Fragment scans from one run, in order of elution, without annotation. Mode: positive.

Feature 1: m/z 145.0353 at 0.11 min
84.9599 (999) 122.0194 (389) 102.9704 (260) 121.9663 (161) 120.9810 (126) 99.0442 (113)

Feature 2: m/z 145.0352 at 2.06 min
84.9598 (999) 122.0193 (555) 102.9703 (260) 120.9809 (123) 99.0441 (114) 121.9662 (83) 56.9653 (45)

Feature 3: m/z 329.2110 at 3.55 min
254.2025 (999) 253.1948 (953) 329.2141 (882) 147.1169 (671) 159.1171 (503) 233.1171 (447) 145.1013 (434) 121.1014 (377) 81.0702 (311) 105.0698 (259) 133.1011 (247) 255.2086 (207) 86.0965 (206) 135.1169 (203) 161.1325 (195) 107.0856 (185) 95.0855 (185) 109.1011 (180) 93.0700 (177) 275.2006 (170) 119.0857 (168) 157.1018 (165) 311.1984 (161) 67.0546 (150) 311.1028 (104) 70.0654 (103) 131.0854 (102) 265.1947 (100) 79.0545 (100) 283.2049 (95) 125.0966 (87) 91.0544 (86) 69.0703 (85) 293.2129 (82) 109.0648 (81) 171.1163 (81)

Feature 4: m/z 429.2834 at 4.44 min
429.2824 (999) 95.0862 (27) 121.1016 (27) 157.1021 (26) 357.2000 (25) 119.0854 (24) 118.0862 (24) 135.1161 (23) 159.1154 (23) 114.0663 (23) 353.8404 (22) 303.1772 (21) 403.9539 (20) 81.0146 (20) 73.8839 (19) 50.8960 (18)

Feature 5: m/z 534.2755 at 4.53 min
465.2530 (999) 447.2420 (750) 429.2320 (216) 411.2203 (147) 466.2565 (136) 511.2578 (133) 448.2466 (90) 462.2668 (87) 483.2620 (76) 126.0219 (63) 493.2480 (63) 337.2531 (48) 393.2117 (48) 463.2724 (47) 488.2689 (42)

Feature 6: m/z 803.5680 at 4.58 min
341.2479 (999) 342.2515 (490) 359.2575 (353) 360.2626 (113) 355.2624 (107) 159.1169 (103) 397.2571 (103) 323.2369 (57) 213.1637 (50) 86.0967 (46) 343.2553 (40)

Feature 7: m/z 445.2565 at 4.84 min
445.2544 (999) 159.1174 (262) 427.2426 (256) 95.0854 (226) 119.0864 (199) 145.1009 (189) 302.6922 (185) 181.0953 (181) 344.9348 (153) 78.0261 (140) 68.0058 (134) 86.0966 (131) 75.9717 (130)

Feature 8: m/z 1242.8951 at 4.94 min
355.2636 (999) 373.2741 (582) 426.3220 (246) 356.2672 (103) 337.2532 (53) 374.2773 (48)

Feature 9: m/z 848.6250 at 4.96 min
440.3377 (999) 355.2631 (204) 373.2730 (145) 441.3430 (120)

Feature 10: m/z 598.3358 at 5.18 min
162.0551 (999) 208.0607 (688) 190.0500 (434) 180.1020 (208) 146.0602 (71) 181.1056 (56)

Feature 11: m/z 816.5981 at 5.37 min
355.2637 (999) 373.2740 (682) 391.2841 (177) 309.2576 (168) 426.3214 (114) 374.2767 (102) 356.2674 (101) 337.2520 (42) 319.2423 (42)

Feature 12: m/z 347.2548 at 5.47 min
347.2560 (999) 80.9480 (113) 113.0597 (107) 95.0857 (89) 90.9767 (83) 262.2730 (58) 85.0038 (46)

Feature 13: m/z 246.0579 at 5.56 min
231.0348 (999) 246.0582 (784) 98.9842 (483) 124.0875 (149) 88.0761 (130)

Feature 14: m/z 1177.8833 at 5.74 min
357.2792 (999) 339.2684 (122) 358.2820 (101) 215.1797 (50) 321.2570 (46) 375.2892 (45)

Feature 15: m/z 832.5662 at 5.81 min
299.2585 (999) 422.2664 (242) 62.0606 (125) 300.2607 (67) 387.2911 (67) 469.8600 (66) 315.2603 (56) 367.1784 (54) 85.0433 (44)

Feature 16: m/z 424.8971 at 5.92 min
90.9767 (999) 220.9353 (644) 288.9229 (353) 410.3492 (47) 191.1066 (45) 177.1415 (44)

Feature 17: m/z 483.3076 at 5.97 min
437.2645 (999) 483.3061 (810) 311.2579 (308) 438.2654 (218) 184.0739 (128) 155.0111 (47) 299.2574 (46) 81.0698 (44) 333.2399 (44) 411.3258 (43) 121.1012 (43) 95.0857 (42)

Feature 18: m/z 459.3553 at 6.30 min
459.3569 (999) 109.1012 (215) 149.0964 (119) 151.0754 (100) 119.0856 (93) 150.0995 (91) 95.0853 (77) 107.0858 (68) 81.0701 (63) 159.1167 (60) 90.9765 (59)

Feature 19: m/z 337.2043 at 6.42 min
337.2044 (999) 319.1940 (159) 140.0679 (57) 91.0915 (25) 114.9272 (25)

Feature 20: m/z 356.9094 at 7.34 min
90.9766 (999) 220.9348 (504) 288.9221 (181)

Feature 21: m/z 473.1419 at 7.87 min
90.9767 (999) 325.2125 (276) 184.8898 (135) 64.9778 (103) 252.8761 (66) 84.9639 (64) 126.9813 (58) 55.8980 (45)

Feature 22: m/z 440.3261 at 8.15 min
440.3261 (999) 90.9768 (306) 158.0336 (82) 399.2139 (70) 158.9648 (69) 348.2805 (45) 353.0077 (45)

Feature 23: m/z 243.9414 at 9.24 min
107.9668 (999) 90.9766 (419) 171.8023 (68)
